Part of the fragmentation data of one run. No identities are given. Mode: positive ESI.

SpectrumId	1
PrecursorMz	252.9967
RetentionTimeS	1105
No.;m/z;relative abundance
1;83.049;5
2;89.863;4
3;98.984;100
4;174.992;76
5;175.995;4
6;176.989;72
7;199.953;3
8;202.193;4
9;206.027;19
10;206.114;4

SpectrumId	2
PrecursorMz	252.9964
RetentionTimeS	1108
No.;m/z;relative abundance
1;83.049;5
2;89.863;5
3;98.984;100
4;174.992;73
5;175.995;5
6;176.989;70
7;199.950;4
8;202.191;4
9;206.021;20
10;206.108;4

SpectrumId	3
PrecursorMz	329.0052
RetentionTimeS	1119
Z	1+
No.;m/z;relative abundance
1;98.984;12
2;174.992;29
3;176.989;14
4;195.087;3
5;195.138;2
6;206.020;7
7;250.999;52
8;252.003;8
9;252.996;100
10;273.819;8

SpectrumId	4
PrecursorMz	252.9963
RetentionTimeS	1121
No.;m/z;relative abundance
1;83.049;5
2;89.863;5
3;98.984;100
4;109.867;4
5;174.992;68
6;175.995;7
7;176.989;59
8;202.192;7
9;206.020;27
10;237.101;4

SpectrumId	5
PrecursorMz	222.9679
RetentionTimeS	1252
No.;m/z;relative abundance
1;83.049;3
2;98.984;13
3;124.999;11
4;150.099;2
5;160.976;100
6;178.987;3
7;202.195;5
8;205.937;3
9;206.022;15
10;206.108;4

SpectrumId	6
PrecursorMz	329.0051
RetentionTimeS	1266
No.;m/z;relative abundance
1;98.984;12
2;174.992;31
3;176.989;16
4;195.138;7
5;206.021;12
6;251.000;51
7;252.003;8
8;252.997;100
9;273.820;15
10;311.222;6

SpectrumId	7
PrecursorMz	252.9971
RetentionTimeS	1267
No.;m/z;relative abundance
1;83.049;13
2;89.866;7
3;98.984;100
4;124.052;7
5;174.992;64
6;176.989;67
7;199.956;9
8;202.197;12
9;205.938;10
10;206.024;48

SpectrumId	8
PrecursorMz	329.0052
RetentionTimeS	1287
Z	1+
No.;m/z;relative abundance
1;98.984;14
2;174.992;33
3;176.989;15
4;195.088;8
5;195.138;6
6;206.020;12
7;251.000;56
8;252.003;11
9;252.997;100
10;273.819;15

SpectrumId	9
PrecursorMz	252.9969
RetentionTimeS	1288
No.;m/z;relative abundance
1;83.049;10
2;89.865;11
3;98.984;100
4;119.041;7
5;133.880;7
6;161.969;7
7;174.992;69
8;176.989;62
9;205.934;9
10;206.020;46

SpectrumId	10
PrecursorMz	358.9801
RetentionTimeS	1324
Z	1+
No.;m/z;relative abundance
1;116.053;23
2;152.013;12
3;195.137;5
4;205.076;4
5;206.022;9
6;207.091;8
7;229.972;100
8;252.988;9
9;273.818;10
10;283.035;22

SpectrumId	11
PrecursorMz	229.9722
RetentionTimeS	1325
No.;m/z;relative abundance
1;83.049;13
2;88.922;6
3;89.868;7
4;116.053;23
5;161.966;7
6;202.152;7
7;202.202;9
8;206.021;43
9;206.107;8
10;229.972;100

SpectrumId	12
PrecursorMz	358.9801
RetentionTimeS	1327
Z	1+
No.;m/z;relative abundance
1;116.053;22
2;152.013;10
3;195.087;4
4;195.137;4
5;206.019;9
6;207.091;10
7;229.972;100
8;252.988;10
9;273.818;10
10;283.035;23

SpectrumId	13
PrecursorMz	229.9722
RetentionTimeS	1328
No.;m/z;relative abundance
1;71.941;4
2;89.869;10
3;116.053;20
4;137.968;6
5;155.865;5
6;202.206;8
7;206.022;36
8;206.032;8
9;206.108;8
10;229.972;100

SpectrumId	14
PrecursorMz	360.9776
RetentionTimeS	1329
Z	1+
No.;m/z;relative abundance
1;116.053;34
2;154.011;15
3;195.087;9
4;206.022;17
5;229.972;34
6;230.976;12
7;231.970;100
8;254.987;11
9;273.818;24
10;285.033;25

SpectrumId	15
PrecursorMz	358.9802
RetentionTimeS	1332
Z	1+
No.;m/z;relative abundance
1;116.053;24
2;152.013;14
3;195.087;5
4;195.137;5
5;206.020;9
6;207.091;8
7;229.972;100
8;252.988;12
9;273.818;10
10;283.035;23

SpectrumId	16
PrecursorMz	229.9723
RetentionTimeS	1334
No.;m/z;relative abundance
1;83.049;7
2;89.866;9
3;116.053;19
4;187.126;5
5;202.199;8
6;205.936;8
7;206.014;5
8;206.022;37
9;206.108;9
10;229.972;100

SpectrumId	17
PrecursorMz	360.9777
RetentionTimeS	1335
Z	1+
No.;m/z;relative abundance
1;116.053;29
2;154.011;14
3;195.087;9
4;206.022;17
5;209.089;10
6;229.972;31
7;231.970;100
8;254.986;9
9;273.818;20
10;285.033;22

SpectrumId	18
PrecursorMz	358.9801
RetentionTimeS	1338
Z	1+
No.;m/z;relative abundance
1;116.053;21
2;152.013;12
3;195.087;6
4;205.076;5
5;206.018;9
6;207.091;9
7;229.972;100
8;230.977;4
9;252.988;10
10;283.035;24

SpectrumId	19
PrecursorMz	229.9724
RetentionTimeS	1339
No.;m/z;relative abundance
1;83.049;6
2;89.869;9
3;116.053;17
4;140.183;5
5;143.020;4
6;161.958;6
7;202.206;9
8;206.023;34
9;218.860;5
10;229.972;100

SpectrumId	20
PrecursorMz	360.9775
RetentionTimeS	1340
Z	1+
No.;m/z;relative abundance
1;116.053;26
2;154.011;11
3;195.087;12
4;195.137;10
5;206.021;21
6;229.972;36
7;231.970;100
8;254.986;13
9;273.818;22
10;285.033;23

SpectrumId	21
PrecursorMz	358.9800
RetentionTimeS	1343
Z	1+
No.;m/z;relative abundance
1;88.021;4
2;116.053;20
3;152.013;12
4;195.087;5
5;195.137;4
6;206.021;10
7;207.091;9
8;229.972;100
9;252.988;10
10;283.035;19

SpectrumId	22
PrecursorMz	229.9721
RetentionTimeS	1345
No.;m/z;relative abundance
1;78.920;7
2;89.869;10
3;116.052;19
4;161.955;8
5;199.944;6
6;202.207;8
7;205.938;9
8;206.023;46
9;206.109;9
10;229.972;100

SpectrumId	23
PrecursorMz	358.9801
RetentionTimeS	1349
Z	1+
No.;m/z;relative abundance
1;116.053;22
2;152.013;11
3;195.088;7
4;195.138;6
5;206.024;10
6;207.091;10
7;229.973;100
8;252.989;10
9;273.819;12
10;283.035;22

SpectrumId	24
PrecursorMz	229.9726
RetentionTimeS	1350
No.;m/z;relative abundance
1;83.049;11
2;89.869;10
3;116.053;22
4;161.964;8
5;199.955;9
6;202.206;9
7;205.936;8
8;206.021;45
9;206.108;9
10;229.973;100

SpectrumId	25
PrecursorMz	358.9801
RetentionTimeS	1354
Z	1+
No.;m/z;relative abundance
1;116.053;24
2;152.013;15
3;195.087;5
4;195.137;6
5;206.020;11
6;207.091;10
7;229.972;100
8;252.988;11
9;273.818;13
10;283.035;22

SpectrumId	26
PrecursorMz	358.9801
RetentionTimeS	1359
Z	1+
No.;m/z;relative abundance
1;116.053;21
2;152.013;11
3;195.087;5
4;195.137;6
5;206.020;11
6;207.091;10
7;229.972;100
8;252.988;10
9;273.819;14
10;283.035;20

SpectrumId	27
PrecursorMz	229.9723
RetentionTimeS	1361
No.;m/z;relative abundance
1;83.049;8
2;89.869;14
3;116.053;18
4;161.955;7
5;181.812;7
6;199.945;7
7;202.156;7
8;202.204;12
9;206.016;51
10;229.972;100

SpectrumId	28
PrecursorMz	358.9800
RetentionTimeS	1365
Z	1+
No.;m/z;relative abundance
1;116.053;23
2;152.013;13
3;195.087;6
4;195.137;5
5;206.015;11
6;207.091;8
7;229.972;100
8;252.988;8
9;273.819;13
10;283.035;24

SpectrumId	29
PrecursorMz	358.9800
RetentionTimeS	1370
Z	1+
No.;m/z;relative abundance
1;116.053;22
2;152.013;10
3;195.137;7
4;206.016;11
5;207.091;8
6;229.972;100
7;230.976;4
8;252.988;10
9;273.819;14
10;283.035;20

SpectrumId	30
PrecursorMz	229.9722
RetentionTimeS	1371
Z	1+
No.;m/z;relative abundance
1;83.049;15
2;89.868;12
3;116.052;17
4;161.961;11
5;199.952;13
6;202.203;15
7;205.928;11
8;206.015;59
9;206.101;10
10;229.972;100

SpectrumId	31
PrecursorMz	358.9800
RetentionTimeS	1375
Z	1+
No.;m/z;relative abundance
1;116.053;23
2;152.013;12
3;195.087;5
4;195.137;5
5;206.016;12
6;207.091;7
7;229.972;100
8;252.988;9
9;273.818;15
10;283.035;22

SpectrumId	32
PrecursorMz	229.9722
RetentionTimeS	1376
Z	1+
No.;m/z;relative abundance
1;74.895;8
2;83.049;13
3;116.053;18
4;199.944;9
5;202.204;13
6;205.932;9
7;206.018;57
8;206.103;9
9;210.763;7
10;229.972;100

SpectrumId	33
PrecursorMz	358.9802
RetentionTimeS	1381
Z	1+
No.;m/z;relative abundance
1;116.053;25
2;152.013;10
3;195.087;8
4;195.137;8
5;206.017;14
6;207.091;10
7;229.972;100
8;252.988;8
9;273.818;17
10;283.035;23

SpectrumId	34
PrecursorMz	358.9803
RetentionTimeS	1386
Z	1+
No.;m/z;relative abundance
1;116.053;21
2;152.013;9
3;195.087;8
4;195.138;5
5;206.015;14
6;207.091;8
7;229.972;100
8;252.988;9
9;273.818;14
10;283.035;21

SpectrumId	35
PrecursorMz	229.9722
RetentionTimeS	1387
No.;m/z;relative abundance
1;83.049;12
2;89.869;10
3;101.994;9
4;116.053;21
5;133.848;9
6;161.956;11
7;205.928;13
8;206.014;60
9;206.101;12
10;229.972;100

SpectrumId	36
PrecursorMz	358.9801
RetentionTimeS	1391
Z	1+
No.;m/z;relative abundance
1;116.053;23
2;152.013;11
3;195.087;6
4;195.137;6
5;206.014;13
6;207.091;8
7;229.972;100
8;252.988;9
9;273.818;17
10;283.035;22

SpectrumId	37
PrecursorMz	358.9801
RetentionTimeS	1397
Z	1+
No.;m/z;relative abundance
1;116.053;25
2;152.013;12
3;195.087;5
4;195.137;8
5;206.014;16
6;207.091;11
7;229.972;100
8;230.976;5
9;252.988;15
10;283.035;24

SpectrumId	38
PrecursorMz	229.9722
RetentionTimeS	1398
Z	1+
No.;m/z;relative abundance
1;83.049;15
2;89.868;16
3;108.916;10
4;116.053;14
5;202.202;14
6;205.927;9
7;206.013;61
8;206.099;9
9;213.002;8
10;229.972;100

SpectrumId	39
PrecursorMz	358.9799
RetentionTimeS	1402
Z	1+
No.;m/z;relative abundance
1;116.053;26
2;152.013;10
3;195.087;6
4;195.137;6
5;205.075;5
6;206.017;13
7;207.091;8
8;229.972;100
9;252.988;10
10;283.035;20

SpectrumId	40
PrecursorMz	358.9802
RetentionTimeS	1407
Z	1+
No.;m/z;relative abundance
1;116.053;25
2;152.013;8
3;195.087;8
4;195.137;5
5;206.026;16
6;207.091;8
7;229.972;100
8;252.987;9
9;273.819;18
10;283.035;21

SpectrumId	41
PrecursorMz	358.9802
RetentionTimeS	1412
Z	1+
No.;m/z;relative abundance
1;116.053;22
2;152.013;11
3;195.087;6
4;195.138;8
5;206.020;16
6;207.091;10
7;229.972;100
8;252.988;10
9;273.818;17
10;283.035;23

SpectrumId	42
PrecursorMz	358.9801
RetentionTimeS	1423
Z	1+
No.;m/z;relative abundance
1;116.053;24
2;152.013;11
3;195.087;11
4;195.101;6
5;206.017;18
6;207.091;10
7;229.972;100
8;252.988;8
9;273.818;21
10;283.035;24

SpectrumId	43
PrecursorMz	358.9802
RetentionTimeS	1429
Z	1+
No.;m/z;relative abundance
1;116.053;20
2;152.013;9
3;195.087;8
4;195.101;8
5;195.138;5
6;206.022;16
7;207.091;10
8;229.972;100
9;252.988;8
10;283.035;18

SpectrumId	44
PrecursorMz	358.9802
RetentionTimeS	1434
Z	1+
No.;m/z;relative abundance
1;116.053;23
2;152.013;13
3;195.087;6
4;195.137;9
5;205.075;5
6;206.018;17
7;207.091;8
8;229.972;100
9;252.988;9
10;283.035;22

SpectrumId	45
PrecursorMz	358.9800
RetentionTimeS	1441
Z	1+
No.;m/z;relative abundance
1;116.053;25
2;152.013;14
3;195.087;8
4;195.138;10
5;206.024;20
6;207.091;11
7;229.972;100
8;252.989;10
9;273.819;23
10;283.035;23

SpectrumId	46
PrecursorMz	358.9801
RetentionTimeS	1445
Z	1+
No.;m/z;relative abundance
1;116.053;24
2;152.013;14
3;195.087;11
4;195.137;11
5;206.023;21
6;207.091;8
7;229.972;100
8;252.988;9
9;273.818;25
10;283.035;21

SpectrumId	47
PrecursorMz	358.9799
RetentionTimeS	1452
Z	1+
No.;m/z;relative abundance
1;116.053;24
2;152.013;12
3;195.087;9
4;195.137;11
5;206.020;19
6;207.091;9
7;229.972;100
8;252.988;11
9;273.819;22
10;283.035;23

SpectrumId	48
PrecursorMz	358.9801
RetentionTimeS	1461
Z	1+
No.;m/z;relative abundance
1;116.053;22
2;152.013;12
3;195.087;9
4;195.137;10
5;206.024;20
6;207.091;10
7;229.972;100
8;252.988;8
9;273.819;22
10;283.035;23

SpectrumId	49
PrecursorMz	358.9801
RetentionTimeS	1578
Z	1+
No.;m/z;relative abundance
1;116.053;23
2;152.013;10
3;195.087;6
4;195.138;12
5;206.023;22
6;229.972;100
7;252.988;9
8;273.818;29
9;283.035;23
10;340.357;12

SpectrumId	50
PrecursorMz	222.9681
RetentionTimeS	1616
No.;m/z;relative abundance
1;83.049;5
2;89.866;5
3;98.984;11
4;125.000;11
5;160.976;100
6;178.986;4
7;199.955;5
8;202.199;6
9;205.934;3
10;206.019;22

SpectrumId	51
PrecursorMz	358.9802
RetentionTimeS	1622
No.;m/z;relative abundance
1;116.053;27
2;152.013;10
3;172.115;14
4;195.137;14
5;206.018;27
6;229.972;100
7;252.988;11
8;268.299;17
9;273.817;9
10;283.035;21

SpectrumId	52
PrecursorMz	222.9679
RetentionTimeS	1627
No.;m/z;relative abundance
1;83.049;5
2;89.866;5
3;98.984;10
4;124.999;17
5;160.976;100
6;199.958;5
7;202.198;4
8;205.934;5
9;206.020;24
10;206.105;5

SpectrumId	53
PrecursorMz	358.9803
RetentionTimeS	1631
No.;m/z;relative abundance
1;116.053;26
2;152.013;15
3;195.087;9
4;195.101;8
5;195.137;12
6;206.017;27
7;229.972;100
8;252.988;10
9;268.298;9
10;283.035;21

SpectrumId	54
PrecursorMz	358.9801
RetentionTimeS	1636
No.;m/z;relative abundance
1;116.053;27
2;152.013;11
3;195.088;12
4;195.138;12
5;206.019;29
6;229.972;100
7;252.988;11
8;268.299;34
9;273.819;38
10;283.035;23

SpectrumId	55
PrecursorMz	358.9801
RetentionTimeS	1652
No.;m/z;relative abundance
1;116.053;25
2;152.013;10
3;195.137;11
4;206.021;27
5;207.091;9
6;229.972;100
7;252.988;11
8;268.299;77
9;273.818;31
10;283.035;20

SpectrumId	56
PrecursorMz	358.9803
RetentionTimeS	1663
No.;m/z;relative abundance
1;116.052;19
2;152.012;11
3;195.087;7
4;195.137;14
5;206.021;26
6;229.972;100
7;230.190;8
8;268.299;42
9;273.819;28
10;283.035;20

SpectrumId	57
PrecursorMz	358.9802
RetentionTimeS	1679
No.;m/z;relative abundance
1;116.053;24
2;152.013;12
3;195.138;9
4;206.019;26
5;207.091;8
6;229.972;100
7;268.299;32
8;273.819;32
9;283.035;21
10;295.226;8

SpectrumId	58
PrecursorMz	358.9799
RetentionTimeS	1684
No.;m/z;relative abundance
1;116.053;26
2;152.013;13
3;195.101;9
4;195.138;14
5;206.019;29
6;229.972;100
7;252.988;10
8;268.299;31
9;273.818;37
10;283.035;23

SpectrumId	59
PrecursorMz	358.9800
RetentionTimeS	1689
No.;m/z;relative abundance
1;116.053;24
2;152.013;9
3;195.087;8
4;195.137;10
5;206.018;24
6;229.972;100
7;268.299;27
8;273.819;31
9;283.035;20
10;341.197;7

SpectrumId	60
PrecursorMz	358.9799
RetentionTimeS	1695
No.;m/z;relative abundance
1;116.053;24
2;152.013;9
3;195.101;8
4;195.138;21
5;206.020;33
6;207.091;9
7;229.972;100
8;268.299;29
9;273.819;40
10;283.035;23

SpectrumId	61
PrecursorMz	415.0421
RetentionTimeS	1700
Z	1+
No.;m/z;relative abundance
1;116.053;23
2;128.144;15
3;172.116;92
4;206.019;42
5;208.076;20
6;229.973;100
7;286.036;62
8;339.099;27
9;391.284;28
10;413.324;28

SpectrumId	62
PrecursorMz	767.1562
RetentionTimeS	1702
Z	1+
No.;m/z;relative abundance
1;206.020;12
2;273.820;15
3;391.285;9
4;391.319;3
5;415.043;100
6;471.107;6
7;647.823;4
8;749.506;4
9;750.509;3
10;765.535;6

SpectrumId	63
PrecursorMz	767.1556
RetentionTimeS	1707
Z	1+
No.;m/z;relative abundance
1;202.206;3
2;206.017;12
3;273.820;14
4;391.284;10
5;415.043;100
6;471.106;5
7;647.824;3
8;749.507;5
9;765.489;4
10;765.539;4

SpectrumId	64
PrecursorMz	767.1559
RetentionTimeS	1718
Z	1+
No.;m/z;relative abundance
1;206.013;12
2;273.819;13
3;391.283;8
4;391.320;3
5;415.041;100
6;449.889;2
7;471.103;6
8;647.836;4
9;749.503;3
10;765.529;3

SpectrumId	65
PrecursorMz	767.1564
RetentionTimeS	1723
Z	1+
No.;m/z;relative abundance
1;206.015;12
2;206.101;3
3;273.818;14
4;391.283;8
5;415.041;100
6;449.896;3
7;471.103;7
8;647.844;5
9;749.498;5
10;765.533;4

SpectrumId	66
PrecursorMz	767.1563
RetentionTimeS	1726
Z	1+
No.;m/z;relative abundance
1;206.016;12
2;273.818;16
3;284.078;3
4;391.283;8
5;415.041;100
6;449.922;3
7;471.104;8
8;647.887;4
9;749.503;4
10;765.529;5

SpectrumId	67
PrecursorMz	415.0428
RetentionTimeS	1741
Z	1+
No.;m/z;relative abundance
1;116.053;22
2;128.143;14
3;172.115;92
4;206.014;41
5;208.075;25
6;229.972;100
7;273.818;50
8;286.035;58
9;339.097;35
10;413.322;69

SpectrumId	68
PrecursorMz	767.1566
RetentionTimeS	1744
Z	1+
No.;m/z;relative abundance
1;202.205;3
2;206.016;13
3;273.819;16
4;284.078;3
5;391.283;9
6;415.041;100
7;471.105;6
8;647.855;5
9;749.501;6
10;765.530;4

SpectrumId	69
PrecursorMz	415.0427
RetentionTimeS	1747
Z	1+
No.;m/z;relative abundance
1;116.053;25
2;128.143;20
3;172.115;100
4;195.101;11
5;206.015;41
6;208.075;20
7;229.972;94
8;286.035;68
9;339.098;32
10;413.322;62

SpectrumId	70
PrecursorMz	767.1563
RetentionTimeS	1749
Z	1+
No.;m/z;relative abundance
1;202.205;3
2;206.015;12
3;273.819;16
4;391.283;8
5;415.041;100
6;449.917;2
7;471.103;7
8;647.884;4
9;749.505;5
10;765.531;4

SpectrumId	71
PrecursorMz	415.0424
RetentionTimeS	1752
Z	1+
No.;m/z;relative abundance
1;116.053;29
2;128.143;18
3;172.115;88
4;206.016;41
5;208.076;19
6;229.972;100
7;273.818;47
8;286.035;66
9;339.097;25
10;413.322;53

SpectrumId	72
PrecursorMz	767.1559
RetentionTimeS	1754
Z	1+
No.;m/z;relative abundance
1;202.204;4
2;206.014;13
3;273.818;17
4;284.079;3
5;391.283;6
6;415.041;100
7;471.105;5
8;647.868;5
9;749.504;5
10;765.535;6

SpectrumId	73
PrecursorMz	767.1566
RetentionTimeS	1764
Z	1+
No.;m/z;relative abundance
1;202.207;4
2;205.929;4
3;206.015;15
4;273.818;20
5;391.284;8
6;415.041;100
7;471.105;6
8;647.858;5
9;749.503;3
10;765.532;11

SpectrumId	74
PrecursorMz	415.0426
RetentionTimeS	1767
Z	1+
No.;m/z;relative abundance
1;116.053;26
2;128.143;19
3;172.115;100
4;206.012;56
5;208.075;22
6;229.972;100
7;273.818;61
8;286.034;73
9;339.098;20
10;413.323;50

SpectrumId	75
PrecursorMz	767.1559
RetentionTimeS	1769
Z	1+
No.;m/z;relative abundance
1;202.207;3
2;206.016;13
3;273.818;16
4;391.282;6
5;415.041;100
6;449.905;3
7;471.103;5
8;647.864;4
9;749.501;4
10;765.533;7

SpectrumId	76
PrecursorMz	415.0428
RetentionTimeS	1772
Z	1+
No.;m/z;relative abundance
1;116.053;24
2;128.143;15
3;172.115;86
4;206.018;46
5;229.972;100
6;263.153;15
7;273.819;55
8;286.035;69
9;339.098;29
10;413.323;51

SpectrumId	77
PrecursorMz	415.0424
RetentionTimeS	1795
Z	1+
No.;m/z;relative abundance
1;116.053;20
2;128.143;14
3;172.115;99
4;206.024;50
5;208.076;17
6;229.972;100
7;273.819;66
8;286.035;61
9;339.098;28
10;413.323;39

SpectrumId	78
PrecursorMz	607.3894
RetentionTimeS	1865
No.;m/z;relative abundance
1;206.021;9
2;273.818;11
3;449.878;2
4;495.264;15
5;551.326;100

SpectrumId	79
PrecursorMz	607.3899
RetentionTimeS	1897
No.;m/z;relative abundance
1;202.208;2
2;205.931;2
3;206.017;11
4;273.818;12
5;284.080;2
6;449.908;2
7;495.264;18
8;551.327;100

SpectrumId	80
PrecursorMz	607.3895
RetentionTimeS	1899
No.;m/z;relative abundance
1;202.204;2
2;206.019;9
3;273.818;10
4;284.080;2
5;495.265;18
6;551.327;100

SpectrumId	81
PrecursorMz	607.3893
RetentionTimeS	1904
No.;m/z;relative abundance
1;202.206;2
2;206.019;9
3;273.819;11
4;495.265;19
5;551.327;100

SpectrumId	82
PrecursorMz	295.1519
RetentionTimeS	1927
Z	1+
No.;m/z;relative abundance
1;89.871;8
2;195.098;47
3;202.209;8
4;206.016;36
5;206.103;7
6;235.129;8
7;237.109;100
8;273.818;40
9;277.215;19
10;284.078;9

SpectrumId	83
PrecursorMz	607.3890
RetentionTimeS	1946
No.;m/z;relative abundance
1;202.207;2
2;206.020;8
3;206.106;2
4;273.818;12
5;495.264;16
6;551.326;100

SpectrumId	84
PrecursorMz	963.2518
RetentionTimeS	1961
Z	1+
No.;m/z;relative abundance
1;272.261;7
2;273.816;7
3;299.061;15
4;355.069;28
5;359.027;14
6;429.087;100
7;430.087;12
8;503.106;82
9;504.107;10
10;647.849;10

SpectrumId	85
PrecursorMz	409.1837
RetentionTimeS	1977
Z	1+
No.;m/z;relative abundance
1;116.053;13
2;172.115;100
3;202.207;3
4;206.017;14
5;237.109;5
6;264.104;3
7;273.819;18
8;280.031;22
9;349.199;3
10;351.177;3

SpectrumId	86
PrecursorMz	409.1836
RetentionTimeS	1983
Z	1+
No.;m/z;relative abundance
1;116.053;13
2;172.115;100
3;202.214;3
4;204.088;3
5;206.017;12
6;237.109;4
7;264.105;3
8;273.819;15
9;280.031;26
10;351.177;4

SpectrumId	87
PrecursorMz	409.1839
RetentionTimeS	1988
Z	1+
No.;m/z;relative abundance
1;116.053;13
2;172.115;100
3;202.208;5
4;206.021;17
5;206.108;4
6;237.110;5
7;253.074;4
8;273.819;21
9;280.031;26
10;351.178;5

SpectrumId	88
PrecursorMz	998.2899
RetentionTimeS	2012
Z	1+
No.;m/z;relative abundance
1;273.819;49
2;284.079;11
3;355.070;20
4;371.100;12
5;429.089;51
6;445.119;11
7;503.107;61
8;647.851;13
9;963.250;100
10;973.436;13

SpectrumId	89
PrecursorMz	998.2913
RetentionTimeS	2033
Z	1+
No.;m/z;relative abundance
1;273.819;45
2;355.069;17
3;371.100;11
4;429.088;45
5;445.119;11
6;503.108;44
7;647.819;11
8;963.249;100
9;972.619;16
10;972.725;10

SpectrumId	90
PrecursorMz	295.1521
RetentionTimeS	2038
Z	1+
No.;m/z;relative abundance
1;195.099;51
2;202.208;8
3;205.935;6
4;206.022;24
5;206.107;5
6;235.130;8
7;237.109;100
8;238.114;7
9;273.819;32
10;284.080;6

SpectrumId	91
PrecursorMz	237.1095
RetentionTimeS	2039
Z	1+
No.;m/z;relative abundance
1;89.870;9
2;168.873;7
3;179.068;100
4;180.071;7
5;199.948;7
6;199.952;7
7;202.207;11
8;205.935;8
9;206.021;55
10;206.108;10

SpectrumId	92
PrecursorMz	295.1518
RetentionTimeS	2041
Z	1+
No.;m/z;relative abundance
1;89.870;5
2;195.099;46
3;206.023;21
4;235.130;8
5;237.109;100
6;238.113;9
7;272.193;5
8;272.292;4
9;273.818;7
10;284.080;5

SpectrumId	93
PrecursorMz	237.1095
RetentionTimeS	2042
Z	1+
No.;m/z;relative abundance
1;89.870;12
2;127.857;6
3;161.956;10
4;178.186;7
5;179.068;100
6;199.946;11
7;202.207;16
8;206.026;48
9;206.111;9
10;215.048;6

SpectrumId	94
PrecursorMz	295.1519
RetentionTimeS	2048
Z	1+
No.;m/z;relative abundance
1;89.870;6
2;195.099;42
3;199.950;5
4;202.208;5
5;206.024;24
6;235.131;6
7;237.109;100
8;238.113;6
9;273.819;29
10;277.217;6

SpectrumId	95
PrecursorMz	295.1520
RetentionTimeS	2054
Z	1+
No.;m/z;relative abundance
1;89.869;5
2;195.099;47
3;199.943;5
4;202.206;6
5;206.022;24
6;235.130;7
7;237.109;100
8;238.114;6
9;273.819;29
10;277.216;7

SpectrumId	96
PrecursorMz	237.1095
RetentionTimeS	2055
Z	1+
No.;m/z;relative abundance
1;56.040;7
2;89.869;12
3;112.148;8
4;136.080;8
5;161.955;7
6;179.068;100
7;199.944;8
8;202.206;11
9;205.936;7
10;206.022;56

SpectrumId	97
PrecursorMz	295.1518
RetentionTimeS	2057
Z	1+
No.;m/z;relative abundance
1;177.088;6
2;195.099;48
3;202.206;8
4;205.937;6
5;206.023;27
6;235.131;9
7;237.109;100
8;238.113;9
9;273.819;32
10;277.215;6

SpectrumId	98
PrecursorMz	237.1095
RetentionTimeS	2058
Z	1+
No.;m/z;relative abundance
1;89.869;12
2;106.900;6
3;147.090;6
4;161.949;8
5;179.068;100
6;202.205;9
7;205.934;9
8;206.019;51
9;213.078;8
10;219.024;6

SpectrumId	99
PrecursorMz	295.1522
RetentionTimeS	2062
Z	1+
No.;m/z;relative abundance
1;89.870;5
2;161.954;3
3;195.099;45
4;202.207;5
5;206.026;22
6;235.130;4
7;237.110;100
8;238.112;7
9;264.105;4
10;273.819;27

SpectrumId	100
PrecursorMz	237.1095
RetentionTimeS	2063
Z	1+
No.;m/z;relative abundance
1;89.871;10
2;132.043;6
3;151.155;6
4;161.954;9
5;179.068;100
6;189.151;6
7;199.944;9
8;202.208;12
9;206.029;49
10;206.115;9

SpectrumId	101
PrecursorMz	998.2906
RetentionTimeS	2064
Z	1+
No.;m/z;relative abundance
1;355.070;28
2;371.101;21
3;429.088;62
4;430.088;12
5;503.107;53
6;504.108;25
7;647.830;15
8;963.249;100
9;964.249;69
10;972.815;12

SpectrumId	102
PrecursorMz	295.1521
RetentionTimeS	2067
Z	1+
No.;m/z;relative abundance
1;89.870;5
2;177.089;5
3;195.099;47
4;202.207;4
5;206.021;21
6;235.130;7
7;237.110;100
8;238.113;9
9;273.819;27
10;277.216;6

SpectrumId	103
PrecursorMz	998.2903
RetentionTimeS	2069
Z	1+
No.;m/z;relative abundance
1;273.819;53
2;355.069;27
3;371.100;15
4;429.089;56
5;430.088;13
6;503.107;56
7;647.838;17
8;963.249;100
9;964.251;65
10;973.403;13

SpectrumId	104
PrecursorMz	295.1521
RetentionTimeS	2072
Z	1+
No.;m/z;relative abundance
1;195.099;51
2;202.207;5
3;206.023;23
4;237.109;100
5;238.113;8
6;272.151;5
7;272.268;5
8;273.054;5
9;273.818;6
10;277.215;6

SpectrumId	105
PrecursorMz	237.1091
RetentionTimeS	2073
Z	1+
No.;m/z;relative abundance
1;89.869;14
2;133.855;9
3;161.966;6
4;179.067;100
5;199.956;7
6;202.206;10
7;205.935;7
8;206.022;44
9;206.108;9
10;215.248;5

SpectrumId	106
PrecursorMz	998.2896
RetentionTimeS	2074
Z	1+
No.;m/z;relative abundance
1;273.818;52
2;355.069;30
3;371.099;16
4;429.087;51
5;503.106;52
6;504.106;12
7;647.856;13
8;963.247;100
9;964.247;79
10;973.256;14

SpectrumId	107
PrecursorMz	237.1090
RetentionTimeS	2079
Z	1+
No.;m/z;relative abundance
1;57.890;6
2;89.867;12
3;140.079;6
4;179.067;100
5;193.182;6
6;199.955;6
7;202.201;10
8;206.021;45
9;206.107;10
10;234.864;6

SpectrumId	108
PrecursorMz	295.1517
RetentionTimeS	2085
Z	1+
No.;m/z;relative abundance
1;89.870;6
2;195.099;49
3;205.938;6
4;206.024;24
5;206.109;6
6;235.130;6
7;237.109;100
8;238.113;7
9;273.819;29
10;277.216;5

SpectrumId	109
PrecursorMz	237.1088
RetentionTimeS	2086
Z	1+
No.;m/z;relative abundance
1;79.995;4
2;89.869;7
3;126.974;5
4;141.898;4
5;160.110;5
6;161.950;9
7;179.067;100
8;202.206;10
9;206.026;41
10;233.034;5

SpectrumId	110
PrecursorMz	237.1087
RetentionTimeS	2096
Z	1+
No.;m/z;relative abundance
1;89.870;9
2;107.961;5
3;146.032;5
4;161.945;7
5;172.169;6
6;179.067;100
7;199.931;6
8;202.207;12
9;205.941;7
10;206.028;45

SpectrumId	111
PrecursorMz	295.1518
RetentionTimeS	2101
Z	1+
No.;m/z;relative abundance
1;89.869;6
2;177.088;5
3;195.099;49
4;202.207;6
5;206.030;25
6;235.129;9
7;237.109;100
8;238.112;7
9;273.819;5
10;284.078;5

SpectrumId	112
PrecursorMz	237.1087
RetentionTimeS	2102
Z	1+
No.;m/z;relative abundance
1;89.869;13
2;115.017;7
3;161.117;7
4;170.863;5
5;179.067;100
6;193.081;6
7;202.204;11
8;206.014;9
9;206.024;52
10;206.109;12

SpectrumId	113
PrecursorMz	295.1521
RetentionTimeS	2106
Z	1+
No.;m/z;relative abundance
1;89.869;5
2;195.099;45
3;199.924;5
4;206.027;23
5;235.130;7
6;237.109;100
7;238.112;8
8;271.844;5
9;272.192;6
10;273.819;6

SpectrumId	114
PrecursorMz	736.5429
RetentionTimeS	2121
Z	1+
No.;m/z;relative abundance
1;202.208;9
2;206.025;43
3;253.036;10
4;273.819;50
5;284.079;8
6;380.315;100
7;381.317;24
8;439.388;13
9;647.771;14
10;663.449;18

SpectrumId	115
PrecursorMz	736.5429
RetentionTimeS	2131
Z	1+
No.;m/z;relative abundance
1;206.018;39
2;206.105;9
3;264.104;8
4;273.818;52
5;380.314;100
6;381.319;23
7;439.385;9
8;449.857;9
9;647.797;13
10;663.450;29

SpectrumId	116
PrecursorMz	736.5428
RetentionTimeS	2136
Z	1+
No.;m/z;relative abundance
1;202.209;12
2;206.020;47
3;273.818;56
4;284.079;12
5;380.315;100
6;381.318;22
7;439.387;15
8;647.676;9
9;647.798;14
10;663.452;47

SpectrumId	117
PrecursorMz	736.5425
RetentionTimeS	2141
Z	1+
No.;m/z;relative abundance
1;202.210;9
2;206.014;45
3;206.101;11
4;273.818;52
5;380.315;100
6;381.318;17
7;439.387;11
8;449.861;9
9;647.798;14
10;663.453;33

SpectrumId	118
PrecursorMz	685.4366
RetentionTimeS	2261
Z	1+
No.;m/z;relative abundance
1;202.224;3
2;205.954;2
3;206.041;15
4;206.127;2
5;265.942;2
6;273.819;18
7;284.080;3
8;431.678;2
9;449.839;3
10;685.435;100

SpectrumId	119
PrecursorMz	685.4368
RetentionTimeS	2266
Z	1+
No.;m/z;relative abundance
1;202.220;3
2;205.951;3
3;206.038;17
4;206.124;4
5;265.911;3
6;273.820;20
7;284.079;4
8;391.210;3
9;647.779;5
10;685.435;100

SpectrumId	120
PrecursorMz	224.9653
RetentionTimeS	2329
No.;m/z;relative abundance
1;89.877;9
2;98.984;28
3;125.000;27
4;160.976;100
5;161.954;8
6;162.973;96
7;199.944;7
8;205.940;7
9;206.026;41
10;206.112;7

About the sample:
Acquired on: LTQ Orbitrap
Study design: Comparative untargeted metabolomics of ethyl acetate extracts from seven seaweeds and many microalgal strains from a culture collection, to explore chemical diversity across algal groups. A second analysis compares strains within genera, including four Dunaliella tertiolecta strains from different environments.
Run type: blank
Data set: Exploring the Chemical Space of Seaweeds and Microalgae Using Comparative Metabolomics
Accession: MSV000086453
